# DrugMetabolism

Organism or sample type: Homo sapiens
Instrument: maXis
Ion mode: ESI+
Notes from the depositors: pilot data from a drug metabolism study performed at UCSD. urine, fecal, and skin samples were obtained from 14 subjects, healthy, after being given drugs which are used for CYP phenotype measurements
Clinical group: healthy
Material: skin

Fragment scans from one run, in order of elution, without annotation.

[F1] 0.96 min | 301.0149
 Product m/z      rel_int
    105.0279            6
    123.0363            6
    157.0743           12
    158.9958            9
    167.0701            7
    179.0656            7
    186.0855           49
    187.0856            7
    199.1010            6
    204.0305            5
    206.0304            8
    214.9655            6
    221.0604          100
    222.0615           36
    223.0555           22
    225.0670            5
    242.1042            8
    246.9828            7
    252.9351            7
    255.0639            8
    258.9890           10
    299.1479            8

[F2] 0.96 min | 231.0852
 Product m/z      rel_int
    116.0021           11
    142.9621           15
    151.0053           16
    151.0646           20
    158.9595           21
    160.9498           12
    171.0998           13
    177.9772           13
    185.0053           13
    187.9849           13
    188.1157           26
    195.9129           14
    215.1263           13
    227.9989           11
    231.0826          100

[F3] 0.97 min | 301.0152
 Product m/z      rel_int
    105.0321            1
    108.0643            1
    118.0491            1
    123.0429            2
    130.0203            2
    135.0764            1
    145.0988            2
    151.0435            2
    157.0706            2
    159.0892            3
    170.0535            2
    170.0734            2
    184.0706            2
    185.0815           12
    186.0845            9
    187.0930            6
    191.0701            2
    195.0393            3
    202.9985            2
    204.0310            3
    212.0649            2
    214.9021            3
    221.0576          100
    222.0580           18
    223.0563           17
    242.8806            2
    247.0846            2
    256.0044            2
    261.0683            1
    265.0212            2
    272.9962            2
    287.9409            2
    299.1549            3

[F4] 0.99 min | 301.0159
 Product m/z      rel_int
     89.0190            2
    103.0361            2
    115.0350            1
    133.1013            1
    135.0763            1
    139.0719            1
    145.0862            1
    147.0449            1
    153.0495            1
    157.0823            6
    167.0671            2
    181.0438            1
    185.0834            7
    186.0904           11
    187.0908            4
    191.0556            2
    204.0389            2
    205.0427            3
    207.8678            2
    219.0407            2
    221.0587          100
    221.8855            1
    222.0641           15
    223.0578           18
    224.0613            2
    231.0326            2
    251.0839            2
    259.0313            1
    259.1532            1
    267.0772            2
    271.0393            1
    273.0540            2
    275.1613            1
    283.1881            2
    299.1270            1
    301.0156           16

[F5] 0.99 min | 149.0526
 Product m/z      rel_int
     85.0264           53
     88.9535           53
    105.0285          100
    117.0185           91
    117.0478           34

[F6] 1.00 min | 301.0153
 Product m/z      rel_int
    121.0621            2
    131.0471            1
    132.0524            2
    134.0762            2
    137.1293            1
    157.0837           14
    167.0663            1
    169.0569            2
    185.0783            9
    186.0891           27
    188.0728            1
    197.0747            1
    204.0322            4
    206.0281            1
    219.0405            3
    220.0524            2
    221.0570          100
    222.0626           23
    222.1093            1
    223.0540           19
    232.8981            1
    243.0168            1
    247.9671            2
    264.9354            1
    276.9207            2
    296.1720            2
    299.0571            1

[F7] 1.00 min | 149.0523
 Product m/z      rel_int
    105.0308          100
    135.0392           19

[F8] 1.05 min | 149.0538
 Product m/z      rel_int
     86.9957            5
    105.0298           14
    105.9605            8
    138.0467            8
    149.0576          100

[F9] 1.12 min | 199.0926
 Product m/z      rel_int
     81.0674            8
    106.9880            7
    123.0774            5
    128.9467           18
    142.9587            5
    143.0068            8
    146.9556           12
    151.0522            7
    156.9685           13
    157.9647            6
    158.9246            6
    158.9610           19
    159.0235            7
    174.9724           10
    176.9723            9
    181.0785            9
    182.9705            9
    193.9862            8
    199.0900          100

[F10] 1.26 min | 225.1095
 Product m/z      rel_int
     99.0376            7
    119.0025           11
    123.0761            7
    141.9472           12
    142.9616            6
    153.9424            7
    163.0874            6
    169.0601            9
    172.0103            7
    173.0943            8
    179.0653            6
    183.0632            7
    189.0511            6
    189.1670            6
    191.1087            6
    195.0668            6
    196.0647           13
    203.9940            5
    207.1010            9
    213.9944            8
    225.1095          100

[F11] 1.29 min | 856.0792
 Product m/z      rel_int
    233.0782           60
    234.0878            5
    235.0573          100
    337.1033            4
    353.9831            7
    397.0219            5
    417.1011            7
    442.9542            4
    469.1210            5
    486.2848            4
    574.9790            4
    578.8285            5
    601.7894            6
    618.9186            8
    635.4409            5
    642.8625            4
    644.0114           66
    645.0136            6
    676.3608            5
    686.9879            4
    690.2846            5
    690.9721            7
    708.4172            4
    709.4522            5
    709.9865            5
    720.9554            4
    723.9048            6
    731.8295            4
    783.9349            4
    799.6996            4

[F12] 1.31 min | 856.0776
 Product m/z      rel_int
    177.9897            3
    233.0755           28
    234.0743            2
    235.0556          100
    235.1045            4
    236.0470            4
    236.0733            4
    237.1127            3
    239.0883            2
    401.0438            2
    436.9758            3
    446.0233            3
    470.8853            2
    503.9668            2
    542.8984            2
    602.0210            5
    619.8679            4
    622.3831            2
    632.9697            2
    639.9565            3
    644.0100           42
    644.9309            3
    645.0284            9
    645.3301            2
    646.0180            4
    670.9488            2
    671.4029            2
    698.8165            3
    702.8769            3
    732.0098            3
    763.9260            2
    846.8839            2
